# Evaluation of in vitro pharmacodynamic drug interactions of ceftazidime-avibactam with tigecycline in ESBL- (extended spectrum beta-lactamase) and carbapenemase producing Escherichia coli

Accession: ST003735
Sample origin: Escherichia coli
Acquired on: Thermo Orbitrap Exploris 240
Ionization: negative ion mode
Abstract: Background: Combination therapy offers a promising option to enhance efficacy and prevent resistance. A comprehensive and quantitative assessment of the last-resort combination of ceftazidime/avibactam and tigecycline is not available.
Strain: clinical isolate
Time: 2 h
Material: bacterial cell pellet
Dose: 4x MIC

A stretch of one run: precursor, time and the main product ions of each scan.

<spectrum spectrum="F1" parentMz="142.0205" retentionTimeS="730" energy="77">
<peak_mz>72.8749 60.0173 59.0140 55.0069</peak_mz>
<i>0.18 1.00 0.67 0.20</i>
</spectrum>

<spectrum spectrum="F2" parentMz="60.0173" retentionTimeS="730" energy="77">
<peak_mz>60.0173</peak_mz>
<i>1.00</i>
</spectrum>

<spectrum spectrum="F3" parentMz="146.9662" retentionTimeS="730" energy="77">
<peak_mz>61.9885 45.9934</peak_mz>
<i>1.00 0.04</i>
</spectrum>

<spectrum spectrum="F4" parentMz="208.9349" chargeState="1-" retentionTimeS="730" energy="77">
<peak_mz>176.7295 174.4903 131.7000 93.5202 84.2312</peak_mz>
<i>0.84 0.84 1.00 0.81 0.81</i>
</spectrum>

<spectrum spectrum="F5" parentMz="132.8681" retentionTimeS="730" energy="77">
<peak_mz>132.8681 115.0042 71.0142</peak_mz>
<i>1.00 0.27 0.14</i>
</spectrum>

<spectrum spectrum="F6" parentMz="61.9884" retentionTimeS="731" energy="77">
<peak_mz>61.9885 45.9935</peak_mz>
<i>1.00 0.06</i>
</spectrum>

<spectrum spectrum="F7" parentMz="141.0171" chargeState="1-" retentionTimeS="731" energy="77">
<peak_mz>59.0140</peak_mz>
<i>1.00</i>
</spectrum>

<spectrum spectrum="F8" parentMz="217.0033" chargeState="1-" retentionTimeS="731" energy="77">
<peak_mz>217.0032 194.1854 174.9925 94.9754 59.0139</peak_mz>
<i>0.09 0.04 0.28 0.04 1.00</i>
</spectrum>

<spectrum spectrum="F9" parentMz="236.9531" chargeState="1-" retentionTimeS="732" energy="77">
<peak_mz>148.8975 116.9288 100.9345 99.9260</peak_mz>
<i>0.05 1.00 0.08 0.27</i>
</spectrum>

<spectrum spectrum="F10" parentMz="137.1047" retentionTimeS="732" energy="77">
<peak_mz>137.1048 99.9260 76.9699</peak_mz>
<i>1.00 0.33 0.09</i>
</spectrum>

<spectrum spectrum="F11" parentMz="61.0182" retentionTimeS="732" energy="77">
<peak_mz>61.0182</peak_mz>
<i>1.00</i>
</spectrum>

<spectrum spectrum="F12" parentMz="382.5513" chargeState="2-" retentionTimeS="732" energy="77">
<peak_mz>370.5480 207.7981 198.6458 134.0475 124.3875 115.9373</peak_mz>
<i>0.33 0.28 0.26 1.00 0.26 0.28</i>
</spectrum>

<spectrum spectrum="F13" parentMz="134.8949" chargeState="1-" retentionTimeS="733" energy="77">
<peak_mz>134.8950 99.9260 78.8903 65.9627</peak_mz>
<i>1.00 0.13 0.01 0.01</i>
</spectrum>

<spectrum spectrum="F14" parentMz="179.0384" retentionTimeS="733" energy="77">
<peak_mz>126.5294 118.4433 84.7692 59.2043 47.4597</peak_mz>
<i>0.78 1.00 0.75 0.78 0.70</i>
</spectrum>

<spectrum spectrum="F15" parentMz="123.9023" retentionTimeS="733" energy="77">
<peak_mz>123.9023 106.3252 60.2923</peak_mz>
<i>1.00 0.10 0.09</i>
</spectrum>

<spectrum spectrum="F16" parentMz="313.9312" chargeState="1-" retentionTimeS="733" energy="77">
<peak_mz>279.0718 243.6582 175.3040 88.2639 61.9886</peak_mz>
<i>0.32 0.30 0.29 0.28 1.00</i>
</spectrum>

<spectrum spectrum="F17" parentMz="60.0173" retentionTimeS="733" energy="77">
<peak_mz>60.0173</peak_mz>
<i>1.00</i>
</spectrum>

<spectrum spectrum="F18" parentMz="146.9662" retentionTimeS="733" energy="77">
<peak_mz>129.0196 85.0297 61.9885 45.9935</peak_mz>
<i>0.05 0.02 1.00 0.04</i>
</spectrum>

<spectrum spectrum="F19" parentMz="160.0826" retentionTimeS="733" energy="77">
<peak_mz>160.0826 143.0567 116.9282 98.0625 66.0677 54.0761 45.0477</peak_mz>
<i>1.00 0.46 0.43 0.45 0.35 0.42 0.39</i>
</spectrum>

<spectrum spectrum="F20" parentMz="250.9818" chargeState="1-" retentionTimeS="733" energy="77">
<peak_mz>218.0620 202.2049 79.8579 71.3018 56.5876 56.2363</peak_mz>
<i>1.00 0.98 0.92 0.95 0.97 0.97</i>
</spectrum>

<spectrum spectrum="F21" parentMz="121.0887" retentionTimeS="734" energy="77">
<peak_mz>121.0889 68.8064 55.2212</peak_mz>
<i>1.00 0.15 0.16</i>
</spectrum>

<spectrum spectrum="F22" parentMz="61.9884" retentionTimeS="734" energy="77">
<peak_mz>61.9885 45.9935</peak_mz>
<i>1.00 0.07</i>
</spectrum>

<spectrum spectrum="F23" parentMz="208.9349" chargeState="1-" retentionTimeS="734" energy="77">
<peak_mz>98.8069 81.3950 79.9758 70.9036</peak_mz>
<i>1.00 0.95 0.94 0.79</i>
</spectrum>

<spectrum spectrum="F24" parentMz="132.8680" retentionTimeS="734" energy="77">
<peak_mz>132.8681 115.0038 89.0057 71.0141</peak_mz>
<i>1.00 0.15 0.09 0.11</i>
</spectrum>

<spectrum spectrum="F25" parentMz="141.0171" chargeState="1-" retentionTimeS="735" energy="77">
<peak_mz>59.0139</peak_mz>
<i>1.00</i>
</spectrum>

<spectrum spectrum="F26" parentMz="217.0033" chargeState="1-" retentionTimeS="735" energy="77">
<peak_mz>217.0036 174.9933 151.1321 59.0139 49.9227</peak_mz>
<i>0.09 0.31 0.04 1.00 0.04</i>
</spectrum>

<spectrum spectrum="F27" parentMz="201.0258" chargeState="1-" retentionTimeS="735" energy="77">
<peak_mz>201.0253 157.0369 59.0139</peak_mz>
<i>0.06 0.05 1.00</i>
</spectrum>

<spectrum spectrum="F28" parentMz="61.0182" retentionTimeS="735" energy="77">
<peak_mz>61.0182</peak_mz>
<i>1.00</i>
</spectrum>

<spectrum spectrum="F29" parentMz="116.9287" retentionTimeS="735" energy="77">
<peak_mz>116.9288 99.9260 99.0089 73.0296 49.0693</peak_mz>
<i>1.00 0.32 0.05 0.74 0.02</i>
</spectrum>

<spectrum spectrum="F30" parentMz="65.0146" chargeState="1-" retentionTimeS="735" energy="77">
<peak_mz>65.0146 45.6340</peak_mz>
<i>1.00 0.07</i>
</spectrum>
